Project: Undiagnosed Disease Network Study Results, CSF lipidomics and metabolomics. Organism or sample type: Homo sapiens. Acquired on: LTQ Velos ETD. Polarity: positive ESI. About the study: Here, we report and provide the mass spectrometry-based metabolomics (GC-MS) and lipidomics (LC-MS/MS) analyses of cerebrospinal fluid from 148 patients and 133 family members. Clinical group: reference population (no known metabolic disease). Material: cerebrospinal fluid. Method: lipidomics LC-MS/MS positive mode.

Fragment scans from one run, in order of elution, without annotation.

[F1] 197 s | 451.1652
(331.1870 3)  (338.9732 1)  (363.1916 1)  (369.1940 1)  (377.1396 2)  (387.1593 49)  (391.1893 3)  (393.2448 1)  (395.0889 100)  (405.2620 1)  (419.2399 1)  (433.1223 48)  (434.1433 1)

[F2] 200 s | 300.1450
(114.1294 8)  (141.0266 7)  (169.1468 8)  (212.1240 19)  (224.2486 6)  (226.1385 8)  (239.1892 7)  (241.1870 6)  (242.1994 7)  (254.3104 15)  (257.2388 7)  (258.1437 9)  (265.2621 8)  (268.1810 31)  (269.2281 36)  (272.2019 9)  (282.0960 76)  (283.1108 100)

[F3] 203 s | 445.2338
(237.1880 4)  (255.1468 4)  (271.2307 4)  (313.2722 7)  (325.3587 4)  (357.1647 6)  (369.3219 5)  (371.2786 4)  (385.0613 13)  (387.2229 10)  (401.1096 4)  (409.2081 9)  (410.3678 4)  (413.2280 7)  (427.2109 40)  (428.3248 100)  (429.1070 27)  (436.8907 7)

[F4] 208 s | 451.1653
(331.0518 4)  (339.0451 1)  (377.0666 2)  (387.1365 55)  (391.1213 3)  (393.2308 2)  (394.1836 2)  (395.0716 100)  (395.7422 3)  (415.2462 1)  (433.1132 51)  (434.1145 1)  (442.4129 1)  (451.1596 17)

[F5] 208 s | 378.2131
(90.0542 35)  (97.0642 49)  (99.0440 100)  (136.0267 32)  (141.0917 65)  (176.8244 40)  (238.8894 41)  (257.1566 38)  (336.1554 42)  (360.1621 38)  (360.2159 44)

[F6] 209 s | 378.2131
(97.0873 20)  (99.0772 18)  (101.1008 14)  (115.0754 15)  (123.1035 16)  (141.0510 14)  (157.0547 16)  (248.1916 16)  (301.2851 13)  (315.1388 18)  (318.2035 26)  (320.1120 17)  (332.2867 21)  (335.1338 13)  (343.0605 37)  (346.3789 64)  (360.1712 100)  (361.1316 53)

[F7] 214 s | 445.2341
(237.1163 2)  (255.2974 2)  (269.0943 2)  (301.0800 1)  (313.1279 3)  (317.6933 2)  (341.1106 2)  (371.2579 2)  (385.0769 4)  (387.2305 8)  (389.1088 3)  (399.4322 4)  (401.2331 2)  (409.1866 4)  (413.2522 2)  (427.2737 36)  (428.3230 100)  (429.1169 13)

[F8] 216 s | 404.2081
(99.0954 3)  (123.1073 4)  (127.1118 3)  (137.1103 3)  (139.1690 3)  (157.1235 5)  (251.1171 3)  (327.2521 11)  (341.2635 8)  (344.2137 7)  (346.0350 11)  (359.0550 7)  (368.2862 3)  (369.2634 15)  (372.3313 4)  (385.3272 5)  (386.2961 20)  (387.1928 100)

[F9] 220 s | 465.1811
(331.1494 4)  (377.1910 3)  (387.2125 59)  (387.8440 2)  (409.0817 67)  (409.7829 1)  (433.1660 100)  (447.2802 2)

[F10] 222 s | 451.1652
(331.1185 4)  (339.0523 1)  (377.1032 2)  (387.1978 52)  (391.1913 2)  (395.0871 100)  (433.1808 44)  (434.2294 1)  (451.1644 15)

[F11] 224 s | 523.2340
(211.2696 3)  (311.1430 4)  (343.1045 3)  (375.1693 4)  (377.2033 3)  (403.1851 4)  (442.9981 4)  (463.1957 20)  (464.5029 8)  (465.1732 100)  (477.2968 4)  (487.1795 4)  (491.4240 5)  (504.5717 7)  (505.3143 29)  (506.2176 17)  (514.2184 4)  (517.1012 4)

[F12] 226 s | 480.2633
(126.8473 5)  (179.0477 14)  (180.0416 22)  (180.0545 6)  (181.0256 11)  (195.0416 9)  (285.8561 6)  (313.1216 15)  (314.9830 5)  (336.2225 5)  (351.0420 10)  (369.1839 45)  (390.4395 6)  (407.1018 76)  (424.1294 55)  (463.1651 100)  (468.6562 5)  (480.2645 7)
